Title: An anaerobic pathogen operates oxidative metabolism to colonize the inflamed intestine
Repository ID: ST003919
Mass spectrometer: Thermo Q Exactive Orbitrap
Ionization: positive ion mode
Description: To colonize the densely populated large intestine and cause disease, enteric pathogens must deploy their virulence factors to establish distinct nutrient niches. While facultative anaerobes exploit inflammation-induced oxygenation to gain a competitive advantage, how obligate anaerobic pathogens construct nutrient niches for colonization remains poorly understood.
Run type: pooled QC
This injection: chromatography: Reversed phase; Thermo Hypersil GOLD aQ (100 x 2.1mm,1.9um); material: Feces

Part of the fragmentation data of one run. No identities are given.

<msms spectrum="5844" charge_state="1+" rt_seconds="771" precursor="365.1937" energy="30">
<mz>69.0063 299.7310 341.9905 342.9902 361.0009 365.1894</mz>
<rel>66 75 131 999 231 595</rel>
</msms>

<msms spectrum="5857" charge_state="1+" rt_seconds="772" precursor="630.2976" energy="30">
<mz>81.0703 109.1011 145.1014 159.1173 213.1642 215.1791 227.1804 241.1962 253.1949 255.2107 281.2270 363.3043 381.3148 399.3256 417.3362 434.3631 435.3472 452.3732 461.2735 470.3839 479.2831 497.2919 514.3194 515.3047 532.3298 550.3395</mz>
<rel>46 93 43 41 49 33 42 46 91 72 39 153 999 951 551 54 256 227 71 112 190 181 36 39 37 34</rel>
</msms>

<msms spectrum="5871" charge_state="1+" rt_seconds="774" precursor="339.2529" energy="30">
<mz>60.9487 69.0699 81.0703 83.0862 88.9092 95.0498 95.0857 103.9298 105.0705 107.0852 109.0647 109.1010 123.1167 137.1330 149.1325 165.0906 165.1260 183.1011 194.1168 257.2272 303.2328 321.2424 339.2554</mz>
<rel>163 301 538 227 155 225 391 149 177 228 258 396 358 531 152 197 191 264 195 197 434 865 999</rel>
</msms>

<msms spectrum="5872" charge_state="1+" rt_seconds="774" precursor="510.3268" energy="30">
<mz>64.0785 67.0541 81.0706 155.1068 156.0330 161.1334 277.2169 337.2535 492.2792</mz>
<rel>264 307 360 405 713 369 999 375 750</rel>
</msms>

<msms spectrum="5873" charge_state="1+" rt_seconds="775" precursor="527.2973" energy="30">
<mz>54.0331 62.9973 86.0971 107.9670 110.8886 434.3038 486.3197 527.3010</mz>
<rel>29 33 26 49 30 33 45 999</rel>
</msms>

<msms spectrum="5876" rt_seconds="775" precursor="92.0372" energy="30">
<mz>52.0186 52.0768 73.0229 81.9037 84.9329 89.0024 92.0372</mz>
<rel>999 211 231 223 250 466 372</rel>
</msms>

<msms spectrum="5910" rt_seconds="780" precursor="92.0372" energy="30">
<mz>52.0186 54.9877 61.6014 64.7773 89.0023 90.2647</mz>
<rel>999 181 179 192 306 193</rel>
</msms>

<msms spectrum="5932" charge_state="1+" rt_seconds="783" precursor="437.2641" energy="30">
<mz>84.0812 95.0855 210.0168 224.7850 419.2527 437.2608</mz>
<rel>96 111 170 87 100 999</rel>
</msms>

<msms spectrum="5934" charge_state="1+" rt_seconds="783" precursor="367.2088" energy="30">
<mz>209.7884 367.2090</mz>
<rel>8 999</rel>
</msms>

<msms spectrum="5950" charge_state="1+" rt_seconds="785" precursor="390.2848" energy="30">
<mz>81.0702 95.0862 336.3243 351.7904 354.2511 372.2612</mz>
<rel>178 213 187 172 999 917</rel>
</msms>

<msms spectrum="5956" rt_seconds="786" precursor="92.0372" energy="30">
<mz>51.3489 52.0186 58.2395 89.0023</mz>
<rel>220 999 233 748</rel>
</msms>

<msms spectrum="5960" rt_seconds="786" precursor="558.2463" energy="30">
<mz>86.0968 116.0716 210.0126 210.0323 346.6523 558.2466</mz>
<rel>62 42 87 54 52 999</rel>
</msms>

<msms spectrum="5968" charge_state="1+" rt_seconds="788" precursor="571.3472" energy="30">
<mz>61.0643 83.8694 86.0972 159.1179 208.8132 208.8335 355.2647 373.2735 383.8462</mz>
<rel>330 292 355 330 359 999 958 998 396</rel>
</msms>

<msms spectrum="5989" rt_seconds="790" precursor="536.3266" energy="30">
<mz>100.8871 126.0221 128.0181 133.1001 159.1183 320.2458 321.2454 338.2574 463.2678 465.2690 483.2800 501.2941 518.2060</mz>
<rel>52 59 173 63 76 122 88 206 88 790 999 159 70</rel>
</msms>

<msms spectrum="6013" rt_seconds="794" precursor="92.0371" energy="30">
<mz>52.0186 61.0715 65.0258 89.0020 92.0365</mz>
<rel>999 185 200 500 187</rel>
</msms>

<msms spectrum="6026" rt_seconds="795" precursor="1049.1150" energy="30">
<mz>126.0219 199.1480 208.0637 209.1325 213.1639 227.1429 227.1795 241.1952 319.2418 320.2449 337.2524 338.2561 462.2671 463.2703 480.2780 481.2809 498.2885 499.2917 516.2993 517.3022 1031.5919 1032.5922</mz>
<rel>158 38 79 79 46 95 43 31 183 31 403 64 999 194 555 115 577 121 277 57 92 43</rel>
</msms>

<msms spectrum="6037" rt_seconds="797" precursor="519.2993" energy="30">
<mz>79.9531 100.0727 126.0224 128.0176 159.1162 200.1503 227.1764 317.2979 320.2454 338.2530 340.2642 420.9361 463.2698 465.2693 483.2810</mz>
<rel>52 47 56 123 70 63 61 48 75 252 63 55 60 999 115</rel>
</msms>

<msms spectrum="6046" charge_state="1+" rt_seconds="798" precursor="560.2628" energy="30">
<mz>73.9039 391.2956 488.9746 560.2623</mz>
<rel>11 15 15 999</rel>
</msms>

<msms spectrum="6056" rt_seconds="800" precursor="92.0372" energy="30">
<mz>52.0186 72.1640 89.0025 90.0013</mz>
<rel>999 235 492 194</rel>
</msms>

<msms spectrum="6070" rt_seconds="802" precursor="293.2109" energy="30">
<mz>64.9218 67.0543 69.0700 79.0546 81.0704 91.0549 93.0705 95.0493 95.0856 97.0649 105.0701 107.0856 109.1016 119.0861 121.1016 125.0963 133.1014 137.0970 147.1167 149.0958 151.1122 159.1174 163.1112 173.1326 173.1714 209.9655 257.1902 275.1998</mz>
<rel>54 139 137 105 159 97 92 69 154 73 89 217 62 103 75 97 141 58 92 111 88 91 94 53 55 158 143 999</rel>
</msms>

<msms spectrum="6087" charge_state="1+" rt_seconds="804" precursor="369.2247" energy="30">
<mz>369.1151 369.2245 369.3120 369.3341</mz>
<rel>6 999 7 7</rel>
</msms>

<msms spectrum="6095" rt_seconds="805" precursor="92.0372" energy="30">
<mz>50.9610 52.0184 66.2106 85.5532 89.0021</mz>
<rel>223 999 312 235 752</rel>
</msms>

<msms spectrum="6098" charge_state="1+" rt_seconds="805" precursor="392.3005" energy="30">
<mz>51.9218 126.0219 149.0235 150.0270 211.1956 275.2007 293.2095 311.2212 392.2947</mz>
<rel>224 389 779 389 234 343 999 562 249</rel>
</msms>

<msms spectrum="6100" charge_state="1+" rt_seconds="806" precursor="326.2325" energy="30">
<mz>81.0700 86.0968 132.1017 133.1008 135.1165 149.1328 159.1171 177.1274 184.8569 228.2802 280.2276 302.7585 308.2221 326.2355</mz>
<rel>123 999 970 152 146 182 139 155 84 97 214 96 329 520</rel>
</msms>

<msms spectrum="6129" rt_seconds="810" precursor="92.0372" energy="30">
<mz>52.0186 56.9151 89.0021 92.0370</mz>
<rel>999 177 670 229</rel>
</msms>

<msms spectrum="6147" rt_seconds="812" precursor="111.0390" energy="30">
<mz>78.9996 88.0046 93.0703 97.0097</mz>
<rel>138 999 110 226</rel>
</msms>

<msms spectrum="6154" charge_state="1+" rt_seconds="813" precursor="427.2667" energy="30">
<mz>84.0812 112.9139 123.0229 356.2688 374.2746 427.2664</mz>
<rel>10 6 6 10 7 999</rel>
</msms>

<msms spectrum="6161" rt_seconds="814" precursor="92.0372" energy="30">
<mz>52.0185 63.0521 76.5930 89.0022</mz>
<rel>999 189 189 470</rel>
</msms>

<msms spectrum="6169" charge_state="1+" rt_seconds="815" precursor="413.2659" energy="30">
<mz>209.1454 413.2662</mz>
<rel>6 999</rel>
</msms>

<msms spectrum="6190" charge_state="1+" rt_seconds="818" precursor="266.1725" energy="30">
<mz>266.1055 266.1726 266.2392</mz>
<rel>7 999 8</rel>
</msms>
